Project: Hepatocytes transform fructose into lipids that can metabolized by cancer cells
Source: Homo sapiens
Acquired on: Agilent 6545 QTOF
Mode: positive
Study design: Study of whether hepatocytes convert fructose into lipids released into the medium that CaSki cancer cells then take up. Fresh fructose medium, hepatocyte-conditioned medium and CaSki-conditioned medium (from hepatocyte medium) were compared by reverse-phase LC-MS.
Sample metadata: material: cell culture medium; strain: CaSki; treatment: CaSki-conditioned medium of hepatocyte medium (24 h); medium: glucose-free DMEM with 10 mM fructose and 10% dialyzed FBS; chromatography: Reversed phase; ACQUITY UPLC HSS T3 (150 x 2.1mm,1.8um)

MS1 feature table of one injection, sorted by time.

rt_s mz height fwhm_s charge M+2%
106 209.2 3.9e2 4 - -
106 214.9 3.0e2 4 - -
106 280.3 5.5e2 3 - -
107 225.2 5.2e2 7 - -
107 180.2 3.3e2 5 - -
107 1342.7 3.0e2 8 - -
107 672.4 2.7e2 4 - -
108 243.2 4.8e2 3 - -
109 610.8 3.5e2 13 - -
109 552.3 6.7e2 7 - -
109 292.2 5.2e2 7 - -
109 195.2 4.8e2 6 - -
110 538.3 7.2e2 7 1 -
110 389.6 5.6e2 7 - -
110 484.4 3.1e2 3 - -
110 936.6 2.6e2 3 - -
110 315.3 4.2e2 4 - -
110 212.2 3.4e2 5 - -
111 716.4 3.3e2 14 - -
111 892.5 3.0e2 9 - -
112 214.9 4.9e2 5 - -
112 240.2 4.7e2 3 - -
113 351.2 5.0e2 6 - -
113 209.2 4.6e2 13 - -
113 398.3 4.0e2 4 - -
113 412.9 2.9e2 3 - -
113 211.2 4.9e2 9 - -
113 175.1 4.5e2 6 - -
113 197.2 3.7e2 4 - -
114 713.4 6.0e2 5 1 -
114 239.2 5.0e2 9 - -
114 368.3 5.2e2 12 - -
114 373.2 4.2e2 4 - -
115 446.2 7.0e2 2 - -
115 223.2 4.4e2 5 - -
116 219.1 5.6e2 7 - -
116 249.2 5.0e2 3 - -
116 527.3 3.3e2 6 - -
117 443.3 6.7e2 7 - -
117 622.4 6.0e2 4 1 -
